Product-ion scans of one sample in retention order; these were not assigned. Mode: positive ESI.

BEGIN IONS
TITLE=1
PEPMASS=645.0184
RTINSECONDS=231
645.0237 100
622.7433 22
617.7849 21
584.4659 24
580.8763 24
565.9099 12
548.9840 17
527.2671 16
516.9708 20
515.9859 23
513.0086 18
504.8256 23
486.8247 19
464.7441 16
456.8235 11
449.0679 23
362.9299 15
338.9306 25
307.8315 13
287.0210 17
248.0391 22
218.9053 30
175.1439 30
83.0208 17
END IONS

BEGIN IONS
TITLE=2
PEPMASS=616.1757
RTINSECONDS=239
611.6006 71
602.0464 98
548.8342 44
544.8311 39
540.8830 49
540.0168 44
514.1936 54
507.0801 49
499.0136 46
498.2572 44
493.6812 44
480.9221 66
478.1049 59
466.8664 88
413.9829 44
413.2222 90
382.7203 46
351.9510 78
322.7863 63
318.9815 80
290.9258 61
290.0196 44
278.9557 88
229.9225 61
228.9010 83
227.9211 56
221.0779 98
83.0214 100
END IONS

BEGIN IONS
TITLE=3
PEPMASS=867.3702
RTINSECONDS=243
763.9124 6
747.6335 7
723.7477 8
704.7081 11
673.8876 6
613.2342 9
589.8334 7
584.7556 8
555.2070 7
507.7436 7
492.2224 6
481.2142 9
469.8470 9
457.1746 8
456.1745 11
455.1657 8
454.9662 5
454.1802 12
453.1685 100
437.1874 16
420.8311 6
404.8958 8
387.1911 12
338.9284 7
337.1038 10
252.1227 8
174.0542 7
90.9749 9
END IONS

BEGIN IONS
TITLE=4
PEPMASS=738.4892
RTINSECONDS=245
736.9810 7
680.7040 7
655.9760 6
634.9972 7
614.7457 6
612.9426 9
592.7030 6
582.7249 6
535.0388 7
524.6803 8
446.9466 6
439.1938 10
438.1999 17
437.1909 100
427.1707 6
394.8843 6
359.9236 6
333.3072 6
320.9132 6
270.9821 6
242.1062 8
218.9138 6
158.9580 8
158.9124 6
157.0019 10
114.0653 6
83.0192 7
80.9459 6
END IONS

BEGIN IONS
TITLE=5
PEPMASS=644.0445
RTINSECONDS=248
642.3982 53
641.3538 58
641.2639 52
603.0228 50
599.1601 31
583.8033 48
583.0295 45
561.2104 56
557.3053 47
555.0721 61
549.8268 37
515.7081 32
506.9753 44
477.7964 37
461.8947 42
451.1083 53
422.8060 39
414.9979 39
414.1440 100
409.0974 45
357.9647 34
354.8045 32
338.2695 37
299.1357 40
283.0165 77
250.9576 39
204.1780 53
179.0634 34
END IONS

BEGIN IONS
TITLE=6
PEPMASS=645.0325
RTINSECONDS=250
643.3582 69
643.2703 77
643.1911 77
642.3463 90
642.2690 62
626.4113 77
626.2942 90
570.0671 46
550.8161 56
546.7621 64
532.9255 51
517.9421 51
513.1676 69
502.6793 82
488.8011 54
481.2245 64
470.7339 100
466.6946 59
463.8307 80
461.2107 51
453.0728 100
440.8922 59
438.7298 59
383.0157 44
353.1667 72
326.8319 62
284.1976 95
262.9229 72
END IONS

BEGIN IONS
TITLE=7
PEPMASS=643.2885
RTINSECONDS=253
641.3297 100
641.2184 69
601.9637 49
592.5109 51
557.3064 97
556.8336 79
528.8765 51
527.0479 49
522.7252 41
515.0444 41
502.0789 41
500.8755 64
480.6770 41
478.7851 49
463.2284 74
461.2492 67
387.2764 82
332.8618 74
317.0677 56
249.1561 100
238.9166 54
227.0271 49
226.9593 92
219.9669 54
198.9692 64
153.0492 74
124.0384 87
99.9831 90
END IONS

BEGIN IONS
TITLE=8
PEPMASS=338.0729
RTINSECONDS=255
336.2246 100
336.1842 42
312.9639 44
254.9276 42
241.0288 52
236.1737 66
111.0801 41
80.9461 38
END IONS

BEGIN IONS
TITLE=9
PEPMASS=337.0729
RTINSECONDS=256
337.0734 100
335.2230 7
321.2402 10
318.0439 8
295.2453 8
284.0059 6
278.8951 6
270.8465 7
218.9038 5
140.9606 14
132.9938 12
90.9767 10
END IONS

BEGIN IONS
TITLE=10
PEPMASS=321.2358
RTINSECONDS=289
321.2402 100
319.2424 8
290.2134 9
261.1433 7
259.1768 13
END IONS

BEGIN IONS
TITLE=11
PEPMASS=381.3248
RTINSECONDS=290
379.2770 35
379.1953 42
363.3138 100
362.1782 49
345.2395 30
343.2178 51
338.3645 30
322.2383 65
289.8420 27
265.2152 46
263.0430 27
192.8414 32
107.9629 62
95.0868 70
92.8927 32
92.0509 41
END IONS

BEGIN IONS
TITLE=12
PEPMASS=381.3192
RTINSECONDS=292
377.2215 82
365.2243 48
345.2424 100
336.1790 68
321.2421 70
308.9168 61
262.8317 55
209.0515 77
207.1753 93
106.8475 41
80.9478 55
END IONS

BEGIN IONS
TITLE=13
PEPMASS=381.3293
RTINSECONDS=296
381.3303 100
379.2609 9
343.2462 6
343.2134 9
341.2117 7
338.8541 7
321.2344 9
320.7887 8
293.1616 9
291.2295 8
265.9612 8
237.1815 7
107.0829 6
END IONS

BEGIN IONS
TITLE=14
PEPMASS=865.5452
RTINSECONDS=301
865.5480 100
861.0751 9
852.4639 5
835.5290 6
812.4442 5
809.8475 5
797.6719 8
794.4820 11
792.2115 9
791.9807 8
780.9698 5
758.3871 6
746.7424 5
739.4568 7
715.3556 7
671.7914 5
661.7652 12
649.4585 6
545.1014 8
536.9476 6
521.7197 7
459.1383 8
454.2165 7
274.1107 7
256.8142 8
247.9920 8
END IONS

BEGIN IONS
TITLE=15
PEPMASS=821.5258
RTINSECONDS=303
821.5186 100
817.5972 4
792.5158 5
788.9653 3
785.4565 4
781.4056 3
772.4240 3
741.1696 3
684.2339 4
654.9521 3
626.0773 3
623.2709 4
602.2402 3
589.2216 3
575.0846 4
543.1377 4
523.3291 5
522.1612 4
517.2726 3
510.3978 3
498.0060 4
493.2486 5
469.1619 3
465.1977 3
461.2234 4
366.1755 4
347.1926 3
253.1102 6
END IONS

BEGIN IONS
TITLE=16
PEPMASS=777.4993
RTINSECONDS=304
777.4968 100
774.5458 3
760.4866 3
747.3123 2
738.9792 3
663.3428 3
659.2629 1
633.3873 3
596.0865 2
583.6801 3
540.3100 3
512.1778 1
502.1135 2
498.2159 3
495.4288 2
492.8692 2
477.1410 2
405.2596 2
383.1345 2
347.3009 2
261.1119 2
246.9471 3
171.1379 2
135.0708 3
END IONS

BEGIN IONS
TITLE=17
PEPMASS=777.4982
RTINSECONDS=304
777.4987 100
774.5643 6
757.5516 3
738.7346 3
729.3322 5
715.1371 5
701.2535 4
641.9280 4
640.6895 4
629.2898 4
518.1999 4
503.0980 5
494.7430 8
482.9898 6
471.3534 4
435.1228 5
387.2533 4
378.0565 6
303.8653 6
283.8323 4
204.9864 3
133.0851 6
113.0945 5
94.9494 6
END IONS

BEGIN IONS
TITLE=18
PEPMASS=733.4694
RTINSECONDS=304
733.4704 100
731.5848 2
731.4646 3
729.5297 2
698.4457 3
684.5281 4
678.0959 5
675.2668 3
663.2282 4
639.2525 2
602.3834 3
597.1336 3
576.7791 4
550.4659 3
537.1518 3
530.3268 3
519.3555 2
493.5282 3
453.1549 4
450.8673 3
438.3636 4
280.8776 3
217.9197 5
140.0683 3
136.0488 4
END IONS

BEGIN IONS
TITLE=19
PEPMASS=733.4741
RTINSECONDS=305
733.4716 100
731.4984 2
731.1586 2
723.8719 3
719.5182 2
700.1729 1
698.4055 1
691.2855 2
677.4189 2
663.4332 1
647.3894 2
644.2529 2
589.3683 2
539.7665 2
522.2607 2
500.4752 1
451.2860 1
448.2576 2
430.6829 2
425.2852 2
424.3723 1
403.2039 1
377.2797 2
283.1882 1
270.8750 2
206.0463 2
155.0147 2
136.0741 1
END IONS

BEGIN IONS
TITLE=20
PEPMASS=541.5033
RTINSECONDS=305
541.5062 100
539.5864 6
539.3252 6
538.3759 7
528.9506 6
525.4634 6
523.4918 20
523.4400 6
521.3459 7
507.3118 8
507.2519 8
485.2502 6
485.0984 7
464.1953 6
440.3648 6
435.2277 6
427.4014 8
425.2620 10
390.9763 7
371.1844 6
330.2046 6
289.2176 7
284.2959 7
279.2329 11
233.0147 7
205.1169 6
170.9936 7
123.0409 8
END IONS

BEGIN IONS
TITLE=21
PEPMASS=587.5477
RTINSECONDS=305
587.5558 100
585.4225 13
585.3384 6
574.4996 8
567.3492 9
554.3325 10
553.2658 6
551.3290 15
533.3184 9
524.3946 8
505.1030 9
504.0461 10
496.2858 11
485.3979 11
415.1421 7
409.7381 10
353.1987 10
317.1673 11
311.2693 7
305.2487 9
301.1127 9
299.1270 21
245.1407 9
245.0746 12
223.9872 7
223.1247 10
191.0632 10
190.9770 10
END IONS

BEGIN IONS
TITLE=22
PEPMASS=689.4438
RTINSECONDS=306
689.4443 100
687.3811 3
686.8624 1
685.9687 1
681.8157 1
655.4476 2
654.2594 1
633.4665 2
608.4291 2
580.9863 2
554.3499 2
551.2086 2
545.3229 1
532.3022 2
518.1052 2
494.2934 2
471.8118 2
451.3578 3
444.0846 2
410.8812 2
410.7035 2
388.8876 2
353.8623 2
268.7683 2
245.1454 3
174.9955 2
172.1391 2
80.9478 3
END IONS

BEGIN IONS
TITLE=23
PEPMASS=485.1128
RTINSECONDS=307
485.1188 100
482.3614 9
478.2847 9
448.3444 8
447.2018 14
437.3671 8
419.1815 8
375.9692 8
341.2393 12
317.9796 11
312.7387 10
299.2581 19
282.2567 12
281.2487 17
270.9528 8
263.2390 10
223.0541 8
207.1078 13
203.1046 11
193.1538 9
189.1464 8
174.9992 9
171.1362 19
169.0328 14
141.1262 9
135.1125 19
123.0956 9
113.0969 14
END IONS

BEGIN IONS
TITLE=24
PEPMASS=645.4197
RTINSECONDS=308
645.4215 100
643.8509 2
643.5853 7
643.4985 4
643.3991 4
609.2114 2
607.4185 2
576.3248 4
571.3355 3
553.1695 2
543.3649 2
501.3044 2
448.2123 3
417.1575 3
398.8921 2
393.3169 2
391.2970 2
345.2243 3
342.9909 2
335.2011 3
331.2522 2
327.2549 3
320.8441 2
252.8971 2
211.1486 2
198.0222 3
189.1647 3
171.1349 2
END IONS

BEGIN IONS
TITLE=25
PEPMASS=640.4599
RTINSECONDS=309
640.4610 18
622.9974 10
606.3848 17
602.1848 12
600.4030 12
587.5112 11
583.4396 16
579.3853 11
556.3499 11
519.3182 11
508.8848 16
507.3655 14
480.6726 12
461.2784 11
452.2952 15
442.9721 17
435.2240 13
435.1800 12
430.9564 10
416.8806 15
391.3015 12
382.1954 10
381.2313 14
325.7849 14
313.2693 22
197.1148 17
171.1364 100
140.0646 13
END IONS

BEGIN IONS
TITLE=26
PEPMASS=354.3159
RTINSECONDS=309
354.3171 28
352.2644 11
349.3099 8
332.3021 36
331.3009 100
330.1577 8
329.3014 10
314.2849 8
313.2859 29
295.2666 12
285.2614 9
241.1704 9
230.1418 11
220.1801 9
203.1426 10
177.1623 8
132.0835 8
131.0878 25
131.0585 10
128.1061 12
117.0712 8
113.0798 14
111.0612 9
97.0930 8
97.0474 9
95.0839 9
95.0132 14
75.0256 8
END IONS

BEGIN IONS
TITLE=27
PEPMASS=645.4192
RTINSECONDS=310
645.4189 100
643.5791 6
642.5463 6
642.2485 4
642.1149 4
629.4427 6
608.2411 4
606.3840 6
605.3899 4
531.2310 6
524.1342 6
518.9950 4
501.3231 5
487.2532 4
468.7085 5
429.0575 5
391.3074 13
386.7792 8
373.2440 4
373.2122 5
329.9297 5
315.1557 6
314.7846 4
280.7961 7
132.9822 4
121.0102 7
117.0371 6
109.0642 7
END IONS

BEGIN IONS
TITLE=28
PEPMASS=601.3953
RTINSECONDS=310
601.3906 100
598.4424 2
598.3068 2
585.2879 2
568.2564 2
567.2708 4
565.3632 3
520.3038 3
508.2935 3
506.2983 3
506.1656 2
468.2728 3
459.2391 3
441.8688 2
441.3740 3
419.3616 3
409.1921 4
409.0710 3
394.7982 4
349.1933 6
318.9717 4
298.1853 3
206.1371 6
END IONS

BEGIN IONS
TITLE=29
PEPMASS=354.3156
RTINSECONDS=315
354.3173 43
349.3182 13
332.3014 20
331.3002 100
314.2851 8
313.2890 54
311.3135 8
311.2754 8
310.3060 8
309.3119 6
303.3036 5
293.0749 10
251.2565 11
235.2402 7
165.0861 7
162.1061 7
158.1204 11
155.1230 11
147.0798 10
131.0895 11
129.0888 11
117.0721 14
113.0792 26
81.0691 12
81.0138 12
77.0044 7
END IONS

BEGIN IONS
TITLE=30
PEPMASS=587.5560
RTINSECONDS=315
587.5491 100
585.4498 5
559.0348 7
558.0095 4
553.3536 3
551.3517 8
547.2982 5
538.0490 5
486.0558 4
477.9601 5
474.3397 7
472.9723 8
471.1548 5
352.9919 5
345.2526 5
319.0786 6
300.1438 5
299.1369 13
281.2993 6
237.1575 7
197.1496 6
195.9414 6
145.9971 8
END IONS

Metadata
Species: Homo sapiens
Acquired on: maXis
Study: DrugMetabolism
